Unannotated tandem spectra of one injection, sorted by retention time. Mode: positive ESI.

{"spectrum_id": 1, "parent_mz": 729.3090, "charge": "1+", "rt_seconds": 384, "mz": [57.0700,71.0496,115.0515,123.0806,185.0543,203.0693,225.0856,227.1405,245.0789,255.1379,263.0898,271.1681,274.1740,281.1493,283.1692,291.1346,297.1461,309.1490,313.1029,327.1604,359.1840,361.1651,369.1666,397.1981,457.2181,475.2229,511.1876,521.2126,547.9297,559.2420,571.2122,581.2326,641.2562,669.2828,671.5453,729.3038], "rel": [0.074,0.063,0.064,0.143,0.063,0.067,0.066,0.043,0.137,0.053,0.050,0.053,0.045,0.165,0.043,0.101,0.049,0.129,0.076,0.125,0.053,0.044,0.111,0.042,0.048,0.043,0.072,0.118,0.043,0.044,0.279,1.000,0.659,0.091,0.041,0.402]}

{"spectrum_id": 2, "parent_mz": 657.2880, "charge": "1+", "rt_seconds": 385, "mz": [57.0707,85.0648,95.0856,123.0802,125.0579,159.0813,160.0868,171.0786,187.0744,187.1107,197.0571,201.0911,205.0865,211.1120,227.1061,237.1632,241.1563,255.1737,265.1588,275.1401,283.1690,289.1481,293.1546,301.1775,311.1641,343.1902,371.1854,385.2366,395.2240,413.2272,477.2204,495.2002,537.2460,555.2532,597.2665,657.2869], "rel": [0.955,0.205,0.081,0.145,0.044,0.087,0.068,0.052,0.120,0.060,0.056,0.096,0.099,0.069,0.058,0.125,0.059,0.091,0.105,0.042,0.374,0.052,0.077,0.175,0.239,0.045,0.076,0.063,0.045,0.054,0.074,0.066,0.094,0.075,1.000,0.750]}

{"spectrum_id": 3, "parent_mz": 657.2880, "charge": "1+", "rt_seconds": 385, "mz": [57.0700,83.0484,85.0647,107.0491,123.0805,131.0851,133.0996,159.0802,177.0900,187.0744,195.1154,205.0847,209.1302,211.1106,213.1278,225.1278,227.1057,241.1544,247.1484,255.1714,265.1063,265.1581,273.1815,283.1684,301.1790,311.1629,329.1729,333.1438,367.2238,413.2315,477.2232,495.1960,537.2441,597.2650,615.2773,657.2859], "rel": [0.945,0.053,0.224,0.101,0.118,0.046,0.050,0.172,0.047,0.207,0.085,0.151,0.064,0.061,0.050,0.078,0.066,0.049,0.049,0.059,0.095,0.110,0.050,0.391,0.096,0.256,0.075,0.059,0.084,0.048,0.101,0.060,0.165,1.000,0.082,0.782]}

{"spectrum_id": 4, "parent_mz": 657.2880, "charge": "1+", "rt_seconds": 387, "mz": [57.0702,85.0649,107.0473,123.0802,159.0793,161.0961,173.0962,177.0897,187.0740,195.1152,203.1060,205.0871,213.1259,219.1008,225.1250,227.1442,237.1272,241.1576,255.1738,265.1582,283.1686,293.1511,301.1783,307.1167,311.1640,315.1355,329.1723,343.1919,367.2224,375.1535,477.2228,537.2441,555.2552,597.2659,615.2740,657.2875], "rel": [1.000,0.137,0.038,0.095,0.195,0.051,0.035,0.080,0.183,0.046,0.035,0.044,0.059,0.060,0.034,0.037,0.043,0.049,0.073,0.152,0.352,0.062,0.161,0.036,0.268,0.044,0.076,0.036,0.048,0.052,0.076,0.148,0.054,0.967,0.050,0.922]}

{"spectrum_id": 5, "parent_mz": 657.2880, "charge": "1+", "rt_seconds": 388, "mz": [57.0702,85.0650,123.0798,143.0852,159.0795,161.0948,177.0902,187.0747,201.1261,205.0862,219.1020,223.1107,227.1049,227.1452,237.1633,247.0941,255.1736,265.1064,265.1582,283.1680,293.1519,301.1783,311.1638,329.1748,343.1883,349.1618,367.2257,371.1812,417.2001,453.1859,477.2255,537.2435,555.2518,597.2650,615.2736,657.2870], "rel": [0.844,0.201,0.145,0.036,0.169,0.048,0.058,0.165,0.047,0.048,0.055,0.036,0.039,0.040,0.052,0.072,0.089,0.062,0.176,0.280,0.129,0.126,0.168,0.112,0.082,0.039,0.050,0.036,0.046,0.036,0.068,0.135,0.057,1.000,0.055,0.872]}

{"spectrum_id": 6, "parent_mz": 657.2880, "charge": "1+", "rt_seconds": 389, "mz": [57.0705,83.0487,85.0655,123.0798,159.0803,177.0914,187.0759,205.0855,209.1325,213.1263,215.0682,215.1433,219.1019,227.1425,229.0858,247.0981,255.1737,265.1081,265.1594,283.1692,293.1537,301.1796,307.1192,311.1653,329.1753,335.1115,343.1899,367.1380,371.1827,395.2206,477.2242,537.2465,555.2548,597.2682,615.2774,657.2889], "rel": [0.960,0.040,0.193,0.083,0.151,0.074,0.170,0.078,0.046,0.037,0.039,0.038,0.048,0.048,0.038,0.042,0.066,0.043,0.111,0.247,0.108,0.096,0.044,0.197,0.082,0.039,0.052,0.054,0.037,0.059,0.041,0.113,0.040,1.000,0.113,0.792]}

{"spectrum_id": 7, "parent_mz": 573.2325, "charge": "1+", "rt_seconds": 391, "mz": [55.0548,83.0493,95.0853,119.0830,123.0792,135.0796,159.0789,169.0998,173.0920,177.0889,187.0745,189.1260,195.1129,197.0947,199.1109,205.0845,213.1260,215.0688,219.1104,233.0796,255.1341,255.1718,265.1068,265.1560,283.1693,293.1505,301.1765,311.1613,329.1736,343.1898,393.1637,431.2040,453.1877,513.2078,531.2166,573.2291], "rel": [0.218,0.463,0.065,0.072,0.132,0.075,0.163,0.062,0.082,0.188,0.195,0.075,0.063,0.081,0.054,0.272,0.059,0.242,0.058,0.148,0.060,0.093,0.492,0.108,0.225,0.061,0.121,0.219,0.144,0.067,0.108,0.052,0.187,0.549,0.057,1.000]}

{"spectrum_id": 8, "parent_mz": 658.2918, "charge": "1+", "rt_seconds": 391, "mz": [57.0700,58.0734,81.0682,85.0653,86.0680,91.0306,94.0740,127.0739,137.0569,159.0801,160.0837,172.1192,187.0737,188.0764,196.1181,242.1238,252.1459,256.1765,261.1139,266.1554,274.1158,283.1653,284.1726,294.1517,302.1824,312.1645,350.1594,351.2262,456.2386,538.2451,573.2297,597.2659,598.2694,599.2701,616.2747,658.2888], "rel": [0.975,0.191,0.063,0.245,0.095,0.099,0.054,0.070,0.058,0.126,0.067,0.065,0.193,0.095,0.069,0.071,0.063,0.059,0.069,0.069,0.052,0.075,0.165,0.054,0.056,0.161,0.056,0.053,0.063,0.149,0.089,0.109,0.994,0.053,0.117,1.000]}

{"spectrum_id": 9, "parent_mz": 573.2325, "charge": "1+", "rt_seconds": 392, "mz": [55.0550,83.0491,93.0699,123.0806,135.0802,151.0741,159.0820,177.0896,187.0757,195.1164,199.1472,205.0872,209.1309,213.1254,215.0689,219.1006,223.1106,233.0812,237.1631,241.1242,241.1585,247.0957,255.1729,265.1064,269.1516,283.1681,293.1503,311.1635,329.1744,383.1443,393.1661,453.1886,471.1946,513.2073,531.2167,573.2294], "rel": [0.295,1.000,0.080,0.115,0.121,0.078,0.135,0.168,0.348,0.103,0.067,0.179,0.082,0.085,0.130,0.088,0.065,0.160,0.080,0.067,0.069,0.067,0.076,0.533,0.115,0.369,0.073,0.252,0.144,0.076,0.076,0.464,0.102,0.570,0.078,0.810]}

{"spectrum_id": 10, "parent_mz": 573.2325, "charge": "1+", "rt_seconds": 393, "mz": [55.0548,83.0494,97.0998,123.0804,135.0793,159.0805,161.0949,177.0904,187.0747,189.0909,195.1141,199.1104,205.0850,209.1314,215.0705,227.1066,227.1389,229.1226,233.0809,237.1092,237.1248,237.1640,265.1068,265.1585,283.1689,293.1517,301.1809,311.1632,329.1749,351.1523,393.1663,453.1865,471.1960,513.2101,531.2176,573.2290], "rel": [0.398,0.759,0.061,0.177,0.135,0.129,0.094,0.088,0.114,0.075,0.060,0.061,0.186,0.063,0.109,0.053,0.055,0.063,0.164,0.063,0.056,0.089,0.282,0.155,0.271,0.126,0.109,0.273,0.112,0.071,0.091,0.293,0.119,0.522,0.092,1.000]}

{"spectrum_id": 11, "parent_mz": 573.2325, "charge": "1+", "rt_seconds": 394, "mz": [55.0543,83.0488,95.0860,123.0792,131.0841,135.0795,149.0951,159.0803,161.0952,163.0742,177.0900,187.0748,205.0846,213.1272,215.0690,225.1274,227.1058,233.0807,237.1625,241.1565,255.1373,255.1732,265.1067,265.1584,269.1508,283.1692,293.1531,311.1629,329.1733,393.1665,431.2054,453.1861,471.1992,513.2085,531.2179,573.2294], "rel": [0.246,0.751,0.057,0.069,0.068,0.132,0.056,0.093,0.065,0.054,0.073,0.225,0.181,0.056,0.077,0.044,0.064,0.101,0.054,0.047,0.047,0.089,0.204,0.089,0.074,0.232,0.055,0.217,0.098,0.102,0.048,0.348,0.087,0.536,0.110,1.000]}

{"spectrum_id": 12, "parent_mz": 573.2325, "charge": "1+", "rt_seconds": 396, "mz": [55.0542,69.0336,83.0491,95.0850,123.0803,133.1010,135.0804,159.0793,171.1161,177.0907,187.0742,195.1153,205.0849,213.1261,215.0692,227.1062,227.1412,233.0793,241.1579,255.1365,255.1741,265.1069,265.1576,269.1525,283.1689,293.1521,301.1761,311.1640,329.1725,371.1834,393.1669,453.1882,471.1977,513.2086,531.2195,573.2297], "rel": [0.225,0.043,0.649,0.040,0.094,0.053,0.065,0.140,0.038,0.166,0.139,0.053,0.164,0.044,0.121,0.047,0.046,0.122,0.054,0.047,0.045,0.321,0.081,0.057,0.178,0.040,0.044,0.131,0.102,0.076,0.117,0.267,0.059,0.399,0.083,1.000]}

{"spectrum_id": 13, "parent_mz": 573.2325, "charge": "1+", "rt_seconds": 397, "mz": [55.0544,83.0492,123.0798,135.0802,159.0805,161.0944,177.0910,185.0955,187.0744,189.1254,199.1106,205.0850,211.1105,213.1267,215.0697,227.1035,227.1420,233.0798,237.1152,241.1205,241.1574,251.1421,265.1054,265.1580,283.1691,293.1532,311.1635,329.1740,371.1837,393.1660,431.2025,453.1869,471.1982,513.2086,531.2176,573.2297], "rel": [0.653,0.987,0.112,0.125,0.123,0.065,0.135,0.058,0.338,0.057,0.053,0.211,0.049,0.069,0.125,0.050,0.072,0.145,0.067,0.073,0.093,0.054,0.355,0.155,0.302,0.099,0.245,0.082,0.070,0.059,0.054,0.350,0.124,0.494,0.086,1.000]}

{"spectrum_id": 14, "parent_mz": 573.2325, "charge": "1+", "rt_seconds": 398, "mz": [55.0551,83.0495,97.1005,107.0492,123.0799,131.0856,135.0792,145.0636,149.0964,159.0791,171.1169,177.0915,187.0744,195.1107,203.1037,205.0859,209.1316,213.1267,215.0704,223.1118,223.1463,227.1416,233.0773,241.1237,255.1725,265.1076,283.1684,293.1529,311.1644,329.1746,371.1811,393.1655,453.1880,513.2089,531.2153,573.2314], "rel": [0.291,1.000,0.038,0.074,0.120,0.041,0.102,0.041,0.085,0.056,0.082,0.164,0.237,0.063,0.038,0.230,0.106,0.085,0.138,0.049,0.056,0.044,0.089,0.093,0.060,0.220,0.127,0.049,0.173,0.115,0.055,0.148,0.276,0.439,0.063,0.798]}

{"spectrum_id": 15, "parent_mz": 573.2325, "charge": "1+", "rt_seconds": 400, "mz": [55.0544,81.0704,83.0490,95.0476,111.0443,123.0807,149.0947,159.0785,171.1145,187.0741,199.1094,205.0839,213.1288,215.0683,233.0795,237.1617,241.1231,241.1574,255.1373,265.1053,265.1583,283.1683,287.1655,293.1496,301.1784,307.1131,311.1640,329.1729,393.1661,411.1767,453.1870,471.1954,513.2073,531.2169,558.9765,573.2283], "rel": [0.367,0.080,1.000,0.088,0.048,0.086,0.057,0.056,0.053,0.179,0.088,0.140,0.049,0.082,0.135,0.056,0.081,0.080,0.074,0.171,0.102,0.155,0.050,0.138,0.147,0.059,0.143,0.060,0.071,0.048,0.282,0.065,0.439,0.110,0.062,0.744]}

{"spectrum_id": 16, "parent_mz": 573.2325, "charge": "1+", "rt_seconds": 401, "mz": [55.0546,60.0787,83.0493,85.0657,95.0847,109.1015,123.0806,161.0968,177.0908,187.0742,187.1469,195.1138,205.0853,209.1311,215.0696,227.1044,227.1422,233.0793,241.1570,247.0934,255.1376,265.1056,265.1577,269.1506,283.1674,293.1557,311.1626,329.1733,393.1636,431.2026,446.9363,453.1847,471.1983,513.2076,531.2197,573.2288], "rel": [0.339,0.070,0.634,0.061,0.128,0.057,0.068,0.109,0.182,0.182,0.059,0.072,0.059,0.100,0.163,0.055,0.108,0.125,0.076,0.059,0.054,0.266,0.203,0.073,0.232,0.057,0.236,0.107,0.191,0.083,0.058,0.214,0.063,0.598,0.121,1.000]}

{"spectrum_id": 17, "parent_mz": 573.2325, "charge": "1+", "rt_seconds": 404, "mz": [55.0551,62.9790,67.0535,89.0586,91.0124,107.0474,119.0844,128.9525,131.0857,145.0647,151.0737,159.0806,187.0727,199.1119,211.1144,215.1386,227.1013,235.1072,261.0302,265.1059,265.1519,268.1787,283.1693,293.1101,301.1768,311.0258,312.2986,329.0544,361.2404,393.1652,431.2037,453.1824,471.1919,513.2067,535.3565,573.2328], "rel": [0.278,0.107,0.295,0.297,0.527,0.133,0.302,0.132,0.129,0.169,0.208,0.138,0.308,0.225,0.203,0.107,0.137,0.242,0.121,0.349,0.151,0.102,0.639,0.285,0.179,0.177,0.142,0.145,0.146,0.137,0.275,0.161,0.119,0.191,0.174,1.000]}

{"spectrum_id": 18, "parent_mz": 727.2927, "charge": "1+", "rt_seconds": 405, "mz": [55.0543,83.0491,105.0666,117.0689,175.0733,185.0599,199.0291,217.0841,219.1389,225.0902,243.1380,245.0801,253.1580,257.1165,263.1398,281.1510,299.1611,310.9496,327.1579,369.1684,381.2025,409.1988,411.1761,423.1771,431.1769,473.1877,489.2306,491.2048,511.2290,533.2097,551.2228,593.2352,653.2546,667.2655,718.7014,727.2932], "rel": [0.034,1.000,0.049,0.067,0.141,0.110,0.039,0.035,0.031,0.051,0.029,0.062,0.070,0.063,0.066,0.177,0.044,0.048,0.136,0.046,0.043,0.135,0.042,0.030,0.042,0.056,0.030,0.086,0.030,0.130,0.041,0.594,0.894,0.071,0.069,0.247]}

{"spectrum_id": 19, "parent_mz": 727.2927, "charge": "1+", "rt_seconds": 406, "mz": [55.0545,83.0494,123.0800,137.0603,141.0685,159.0808,163.0694,165.0538,181.0858,203.0242,211.1081,245.0808,257.1480,263.1411,271.1757,277.1049,281.1521,286.1666,345.1291,383.0651,383.1765,409.1943,410.2011,423.2172,431.1819,441.2191,473.1946,491.2040,505.4881,511.2262,533.2098,551.2271,593.2349,653.2558,667.2742,727.2939], "rel": [0.191,1.000,0.054,0.028,0.043,0.040,0.031,0.056,0.027,0.063,0.049,0.033,0.026,0.028,0.045,0.035,0.095,0.026,0.026,0.026,0.028,0.027,0.029,0.026,0.090,0.025,0.076,0.082,0.032,0.041,0.132,0.058,0.805,0.674,0.084,0.245]}

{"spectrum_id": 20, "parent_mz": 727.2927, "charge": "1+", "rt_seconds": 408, "mz": [55.0538,69.0324,74.0960,83.0496,91.0123,92.9714,97.1006,123.0790,129.0690,135.0782,175.0719,185.0589,201.1271,203.0708,211.1098,231.0638,245.0818,245.1144,276.1321,281.1525,299.1219,299.1674,323.1201,327.1568,363.1930,409.1969,427.1230,463.0506,469.2203,491.2014,533.2141,568.0575,593.2352,653.2546,667.2677,727.2947], "rel": [0.048,0.063,0.086,0.898,0.056,0.043,0.052,0.046,0.065,0.042,0.056,0.110,0.054,0.073,0.040,0.043,0.114,0.041,0.049,0.099,0.042,0.117,0.056,0.048,0.080,0.041,0.039,0.067,0.071,0.125,0.187,0.050,0.725,1.000,0.134,0.384]}

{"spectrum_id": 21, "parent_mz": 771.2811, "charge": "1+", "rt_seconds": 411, "mz": [91.0135,479.2040,539.2231,557.2336,599.2456,659.2676], "rel": [0.089,0.023,0.108,0.168,1.000,0.092]}

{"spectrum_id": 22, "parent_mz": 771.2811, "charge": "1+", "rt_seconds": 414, "mz": [91.0126,479.2022,497.2104,539.2230,557.2338,599.2449,659.2658], "rel": [0.051,0.022,0.021,0.101,0.177,1.000,0.089]}

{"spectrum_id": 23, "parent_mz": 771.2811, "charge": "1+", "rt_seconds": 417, "mz": [91.0129,128.9551,175.0739,479.2020,539.2249,557.2356,599.2460,600.2491,659.2698], "rel": [0.043,0.022,0.020,0.034,0.117,0.251,1.000,0.021,0.071]}

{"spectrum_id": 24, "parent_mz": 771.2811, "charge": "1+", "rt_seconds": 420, "mz": [91.0128,123.0779,227.0692,299.1651,319.1704,479.2014,539.2243,557.2370,599.2450,600.2522,659.2664,721.8075], "rel": [0.074,0.022,0.022,0.022,0.023,0.063,0.113,0.137,1.000,0.024,0.131,0.022]}

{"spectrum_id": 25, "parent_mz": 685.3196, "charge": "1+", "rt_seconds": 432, "mz": [64.9758,71.0480,83.0489,95.0481,117.0886,155.0859,171.0794,173.1321,177.0880,183.0801,201.1266,205.0875,213.1238,239.9988,243.9575,257.1154,257.1876,279.0139,295.1653,313.1772,331.1879,353.0747,382.9433,405.1989,421.0922,505.2516,525.2486,535.3466,565.2695,567.3670,576.1068,597.2954,619.1094,625.2928,643.3011,685.3181], "rel": [0.039,0.095,0.136,0.060,0.067,0.042,0.037,0.038,0.037,0.029,0.058,0.036,0.041,0.044,0.034,0.120,0.044,0.048,0.088,0.051,0.050,0.047,0.043,0.042,0.030,0.032,0.103,0.043,0.040,0.039,0.056,0.031,0.043,0.087,0.047,1.000]}

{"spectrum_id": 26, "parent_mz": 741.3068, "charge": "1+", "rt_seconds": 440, "mz": [55.0540,62.9820,83.0496,84.0530,95.0851,123.0780,159.0821,203.0681,225.1258,227.0602,229.1184,255.0983,271.0471,281.0670,281.1501,285.1098,299.1604,303.1693,327.1511,341.1705,345.1301,345.1624,347.1602,357.1461,441.2200,491.1968,506.8842,533.2145,571.2475,581.1143,593.2337,611.2438,653.2555,681.2911,698.9871,741.3062], "rel": [0.104,0.066,0.575,0.123,0.089,0.144,0.119,0.102,0.119,0.089,0.171,0.095,0.064,0.221,0.101,0.128,0.118,0.150,0.076,0.077,0.092,0.112,0.163,0.070,0.095,0.099,0.063,0.115,0.063,0.084,0.809,0.151,1.000,0.139,0.084,0.561]}

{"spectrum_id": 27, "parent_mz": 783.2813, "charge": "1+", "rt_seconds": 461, "mz": [55.0522,83.0483,91.0131,115.1112,161.0571,177.0911,206.1062,257.1125,325.1340,336.0265,451.1723,509.2137,551.2251,569.2335,611.2463,612.2532,671.2597], "rel": [0.027,0.058,0.100,0.022,0.037,0.075,0.035,0.025,0.028,0.056,0.028,0.168,0.250,0.254,1.000,0.027,0.075]}

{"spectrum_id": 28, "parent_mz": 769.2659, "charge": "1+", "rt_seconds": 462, "mz": [55.0544,83.0498,92.0154,383.0615,441.2249,509.2131,551.2220,569.2359,611.2458,612.2530,671.2664], "rel": [0.031,0.029,0.023,0.026,0.030,0.029,0.104,0.220,1.000,0.059,0.107]}

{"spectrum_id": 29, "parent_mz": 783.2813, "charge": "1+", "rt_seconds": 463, "mz": [83.0485,91.0134,491.1993,509.2124,551.2239,569.2336,611.2455,612.2491,671.2673], "rel": [0.036,0.057,0.047,0.041,0.105,0.220,1.000,0.050,0.078]}

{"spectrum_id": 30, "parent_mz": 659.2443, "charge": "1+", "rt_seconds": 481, "mz": [104.9914,145.9919,177.0907,258.0887,355.1919,395.1823,455.2084,517.2213,577.2404,578.2348], "rel": [0.041,0.027,0.029,0.027,0.021,0.142,0.053,0.203,1.000,0.032]}

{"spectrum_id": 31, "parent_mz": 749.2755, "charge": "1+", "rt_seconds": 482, "mz": [91.0132,186.0239,455.2067,517.2171,577.2393,578.2411,637.2563], "rel": [0.126,0.029,0.033,0.155,1.000,0.030,0.026]}

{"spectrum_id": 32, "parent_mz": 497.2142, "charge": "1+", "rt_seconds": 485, "mz": [55.0545,62.9819,69.0353,79.0545,91.0136,107.0489,109.0270,117.0671,119.0841,127.0526,135.0437,141.0680,143.0848,161.0946,171.0804,173.0958,181.1010,185.0124,187.1454,188.1165,189.0911,189.1208,199.0287,199.0776,211.1104,211.1479,213.0431,227.1001,239.1774,248.9826,253.1228,267.0537,295.1695,313.1789,377.1714,437.1948], "rel": [0.053,0.047,0.055,0.047,0.135,0.101,0.102,0.033,0.032,0.047,0.040,0.049,0.315,0.109,1.000,0.037,0.055,0.094,0.041,0.038,0.151,0.040,0.035,0.086,0.036,0.054,0.033,0.036,0.034,0.033,0.045,0.039,0.177,0.091,0.054,0.187]}

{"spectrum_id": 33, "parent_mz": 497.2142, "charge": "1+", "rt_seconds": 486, "mz": [62.9815,69.0692,76.9976,83.0489,89.0613,91.0119,107.0480,109.0284,109.0624,119.0464,123.0787,128.0609,130.0735,135.0788,143.0852,151.1112,153.0699,161.0958,171.0798,183.1165,185.0132,189.0912,197.0958,197.1303,199.0282,199.0732,199.1073,229.1932,239.1388,251.1742,253.0361,267.1752,285.1792,295.1680,355.1909,437.1913], "rel": [0.092,0.029,0.064,0.039,0.044,0.061,0.032,0.035,0.026,0.027,0.030,0.099,0.027,0.024,0.154,0.023,0.032,0.055,1.000,0.046,0.050,0.137,0.032,0.043,0.059,0.068,0.027,0.034,0.027,0.026,0.027,0.026,0.030,0.157,0.025,0.063]}

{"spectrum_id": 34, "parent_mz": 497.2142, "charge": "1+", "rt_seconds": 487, "mz": [62.9820,76.9977,79.0539,91.0130,109.0310,123.0785,128.0589,128.9529,129.0689,133.0612,143.0865,149.0190,151.0739,152.0632,155.0820,159.1156,161.0946,171.0800,181.0628,185.0139,185.1303,189.0893,198.0669,199.0296,199.0729,204.9157,206.1116,231.1026,241.1183,267.1721,277.1574,285.1790,295.1687,306.9721,313.1793,437.1985], "rel": [0.131,0.084,0.052,0.039,0.056,0.045,0.083,0.037,0.048,0.039,0.115,0.059,0.048,0.032,0.057,0.042,0.075,1.000,0.047,0.047,0.034,0.234,0.031,0.241,0.087,0.059,0.030,0.053,0.044,0.083,0.033,0.055,0.202,0.047,0.047,0.141]}

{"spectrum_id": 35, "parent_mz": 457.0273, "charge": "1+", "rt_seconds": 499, "mz": [46.9877,62.9817,76.9974,91.0132,92.0144,115.0101,128.9535,131.0051,134.9989,145.0203,159.0362,185.0133,188.9947,193.0070,199.0289,203.0111,213.0439,227.0585,233.0009,247.0565,267.0521,276.8885,281.0675,289.1712,301.0244], "rel": [0.059,0.038,0.261,1.000,0.049,0.022,0.115,0.087,0.181,0.304,0.375,0.065,0.098,0.033,0.120,0.052,0.783,0.340,0.054,0.029,0.023,0.030,0.052,0.026,0.032]}

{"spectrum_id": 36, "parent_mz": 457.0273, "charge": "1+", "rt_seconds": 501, "mz": [76.9971,91.0132,145.0225,150.9825,159.0334,199.0245,213.0435,213.7489,217.0225,227.0607,235.1284,237.0388,237.0699,244.8501,281.0649,314.7134,410.1735,411.9594], "rel": [0.392,1.000,0.117,0.031,0.125,0.184,0.315,0.029,0.029,0.063,0.056,0.161,0.021,0.105,0.028,0.050,0.027,0.069]}

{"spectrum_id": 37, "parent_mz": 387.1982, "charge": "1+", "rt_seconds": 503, "mz": [46.0654,46.9882,62.9818,76.9965,116.9946,132.0012,148.0339,169.0436,183.0972,210.9902,220.9734,221.0175,237.0432,239.9183,241.1384,271.1123,357.2047,387.2022], "rel": [0.185,0.138,0.259,0.124,0.073,0.062,0.100,0.163,0.135,0.069,0.240,0.023,0.070,0.059,0.141,0.664,0.170,1.000]}

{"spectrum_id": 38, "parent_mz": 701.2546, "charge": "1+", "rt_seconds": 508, "mz": [77.0372,104.9922,105.0345,189.0901,197.1328,209.1305,267.1733,285.1849,315.0460,377.1725,399.1878,437.1905,455.2013,457.1929,459.2140,499.2055,517.2225,519.2344,559.2304,577.2410,619.2506], "rel": [0.024,0.036,0.022,0.027,0.024,0.026,0.021,0.023,0.022,0.197,0.024,0.033,0.021,0.020,0.057,0.037,0.020,0.031,0.449,0.027,1.000]}

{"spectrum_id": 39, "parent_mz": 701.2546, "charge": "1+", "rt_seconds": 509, "mz": [104.9919,105.0335,377.1704,437.1920,459.2121,499.2047,519.2324,535.2296,559.2281,577.2377,619.2488], "rel": [0.047,0.085,0.229,0.027,0.054,0.032,0.020,0.023,0.319,0.037,1.000]}

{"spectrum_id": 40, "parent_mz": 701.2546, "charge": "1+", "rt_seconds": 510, "mz": [97.1015,104.9920,105.0337,285.1812,295.1689,333.1846,377.1714,437.1950,459.2141,499.2103,517.2183,519.2358,559.2299,577.2404,619.2510,620.2551], "rel": [0.032,0.039,0.069,0.023,0.049,0.030,0.183,0.065,0.062,0.028,0.028,0.024,0.352,0.063,1.000,0.024]}

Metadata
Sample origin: Euphorbia amygdaloides ssp semiperfoliata
Preparation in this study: Plant extract and fractions analysed by supercritical fluid chromatography (CO2 with ethanol) on an Agilent 6540 QTOF.
Method: SFC-QTOF MS/MS, Agilent 6540, CO2 with ethanol
Data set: SFC-MS/MS of extract and fractions from Euphorbia amygdaloides ssp semiperfoliata (Euphorbiaceae, plant)
